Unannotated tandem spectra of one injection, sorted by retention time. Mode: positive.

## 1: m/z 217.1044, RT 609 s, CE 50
{"Mz": [49.7738, 50.0529, 55.1869, 74.1382, 82.7200, 114.3544, 118.3252, 123.0344, 217.1054],
 "height": [648, 718, 658, 999, 598, 774, 690, 664, 799]}

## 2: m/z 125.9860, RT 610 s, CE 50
{"Mz": [55.9549, 60.6513, 108.0443],
 "height": [167, 162, 999]}

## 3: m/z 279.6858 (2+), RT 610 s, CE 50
{"Mz": [84.0807, 120.0814, 134.2544, 206.1533, 279.6870],
 "height": [597, 720, 619, 575, 999]}

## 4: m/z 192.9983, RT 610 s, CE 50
{"Mz": [52.8555, 75.9237, 81.0746, 181.3332, 188.7649],
 "height": [947, 999, 944, 865, 887]}

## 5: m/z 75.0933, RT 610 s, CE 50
{"Mz": [46.0650, 47.0621, 47.0684],
 "height": [753, 283, 999]}

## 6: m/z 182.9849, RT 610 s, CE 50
{"Mz": [108.1768, 113.8828, 113.9638, 141.8682],
 "height": [889, 921, 999, 995]}

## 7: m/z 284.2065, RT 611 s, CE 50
{"Mz": [55.8954, 86.0963, 94.3002, 106.1520, 180.7650],
 "height": [575, 999, 534, 684, 649]}

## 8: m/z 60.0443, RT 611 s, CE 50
{"Mz": [42.0337, 43.0178, 60.0443],
 "height": [29, 342, 999]}

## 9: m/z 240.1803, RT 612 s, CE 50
{"Mz": [62.6675, 86.0193, 115.5088, 154.0813],
 "height": [999, 922, 959, 938]}

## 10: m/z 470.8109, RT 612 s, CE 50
{"Mz": [65.5831, 66.4717, 66.5799, 80.3660, 153.5113, 175.3955, 197.1880],
 "height": [829, 921, 881, 894, 864, 878, 999]}

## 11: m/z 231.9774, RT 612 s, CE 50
{"Mz": [69.1380, 115.0294],
 "height": [921, 999]}

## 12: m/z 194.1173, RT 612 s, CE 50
{"Mz": [58.0653, 75.0268, 107.0495, 135.0442, 194.1169],
 "height": [298, 75, 198, 999, 541]}

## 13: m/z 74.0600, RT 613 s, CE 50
{"Mz": [46.0651, 74.0600],
 "height": [999, 66]}

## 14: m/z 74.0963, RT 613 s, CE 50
{"Mz": [46.0651, 74.0964],
 "height": [103, 999]}

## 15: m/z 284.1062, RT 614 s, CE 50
{"Mz": [63.0791, 86.0968, 125.0009, 127.9133, 172.1510, 184.0740, 284.1070],
 "height": [379, 948, 784, 374, 410, 481, 999]}

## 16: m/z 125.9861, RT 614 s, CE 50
{"Mz": [41.4855, 62.3909, 81.0335, 108.0443],
 "height": [125, 158, 170, 999]}

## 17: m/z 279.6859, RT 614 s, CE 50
{"Mz": [52.8046, 56.2925, 73.7772, 89.7662, 104.1070, 146.0749, 221.0188],
 "height": [424, 456, 412, 414, 999, 482, 599]}

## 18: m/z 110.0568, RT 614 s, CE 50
{"Mz": [45.0377, 61.9785, 63.0481, 93.9979, 110.0596],
 "height": [126, 122, 999, 106, 338]}

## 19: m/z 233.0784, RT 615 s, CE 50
{"Mz": [51.0523, 94.6895, 113.4979, 157.0867],
 "height": [839, 903, 999, 857]}

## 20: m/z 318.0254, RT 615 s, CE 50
{"Mz": [64.3218, 87.9309, 128.4065, 152.3622, 199.5993, 228.0305],
 "height": [634, 609, 646, 790, 619, 999]}

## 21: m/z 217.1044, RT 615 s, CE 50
{"Mz": [68.3830, 78.7738, 100.2287, 217.1045],
 "height": [441, 393, 352, 999]}

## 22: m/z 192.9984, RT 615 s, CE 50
{"Mz": [46.6178, 48.7538, 72.0347, 72.8312, 73.1852, 131.4382, 145.8932],
 "height": [936, 827, 825, 877, 759, 856, 999]}

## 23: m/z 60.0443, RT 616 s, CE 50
{"Mz": [42.0338, 43.0178, 60.0443],
 "height": [44, 320, 999]}

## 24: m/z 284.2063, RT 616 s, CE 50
{"Mz": [86.0965, 101.0403, 124.9996],
 "height": [999, 314, 503]}

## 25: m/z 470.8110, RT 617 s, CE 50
{"Mz": [53.5931, 56.5953, 57.5537, 58.6884, 72.5676, 115.8828],
 "height": [862, 905, 937, 999, 942, 850]}

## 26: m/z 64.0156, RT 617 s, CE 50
{"Mz": [41.4885, 41.9447, 42.9611, 43.4481, 45.2986, 47.2031, 48.9849, 50.7587, 51.0943, 53.5235, 55.0516, 56.7712, 56.9081, 57.0579, 58.0314, 58.0707, 58.2260, 58.5956, 59.0513, 59.3406, 59.4831, 60.3696, 60.6269, 61.6105],
 "height": [865, 790, 790, 717, 752, 730, 976, 796, 761, 783, 735, 725, 785, 706, 666, 798, 879, 792, 782, 713, 999, 907, 805, 754]}

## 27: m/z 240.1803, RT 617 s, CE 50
{"Mz": [68.7783, 69.3001, 90.1237, 207.8737, 235.4542],
 "height": [766, 810, 999, 839, 840]}

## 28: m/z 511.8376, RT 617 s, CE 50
{"Mz": [70.0221, 288.8690, 330.1227, 344.2723],
 "height": [929, 869, 999, 879]}

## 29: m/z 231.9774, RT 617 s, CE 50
{"Mz": [55.4196, 85.7620, 159.6719, 160.8613],
 "height": [785, 999, 759, 820]}

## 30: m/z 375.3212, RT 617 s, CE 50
{"Mz": [53.3302, 63.1057, 70.3348, 77.7547, 241.2331],
 "height": [911, 774, 999, 905, 907]}

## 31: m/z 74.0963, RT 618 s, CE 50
{"Mz": [46.0651, 74.0964],
 "height": [110, 999]}

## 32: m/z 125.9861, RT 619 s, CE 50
{"Mz": [40.6086, 42.8840, 43.4601, 43.5169, 108.0441],
 "height": [138, 124, 137, 118, 999]}

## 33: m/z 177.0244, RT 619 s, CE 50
{"Mz": [46.2127, 50.7988, 69.0082, 70.7458, 88.9868, 110.4297, 156.0659],
 "height": [852, 836, 860, 939, 984, 999, 790]}

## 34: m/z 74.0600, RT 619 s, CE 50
{"Mz": [46.0651, 74.0601],
 "height": [999, 50]}

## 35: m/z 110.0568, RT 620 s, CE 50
{"Mz": [49.9997, 63.0481, 92.0469, 102.0725, 110.0600],
 "height": [93, 999, 130, 99, 289]}

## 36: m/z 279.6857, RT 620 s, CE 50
{"Mz": [50.7342, 51.2028, 54.1951, 54.8517, 57.8102, 244.9513, 279.6846],
 "height": [573, 641, 594, 638, 585, 577, 999]}

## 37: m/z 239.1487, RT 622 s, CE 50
{"Mz": [70.0653, 78.8977, 87.0517, 88.0758, 89.0599, 131.1184],
 "height": [350, 255, 313, 650, 999, 945]}

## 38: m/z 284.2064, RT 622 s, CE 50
{"Mz": [50.3529, 53.0609, 57.8579, 64.1844, 65.9140, 94.4918, 263.0089],
 "height": [720, 878, 815, 829, 793, 813, 999]}

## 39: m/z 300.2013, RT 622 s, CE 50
{"Mz": [50.9534, 111.0751, 141.6409, 142.4009, 187.1904],
 "height": [867, 826, 755, 909, 999]}

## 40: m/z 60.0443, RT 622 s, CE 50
{"Mz": [42.0337, 43.0178, 46.0604, 49.1301, 60.0444],
 "height": [31, 372, 10, 13, 999]}

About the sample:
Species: Homo sapiens (uninfected)
Acquired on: Thermo Orbitrap Exploris 240
This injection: time: 8 h; material: red blood cells; dose: 41 µM; health: uninfected; chromatography: HILIC; Atlantis Premier BEH Z-HILIC (100 x 2.1mm, 1.7um)
Study: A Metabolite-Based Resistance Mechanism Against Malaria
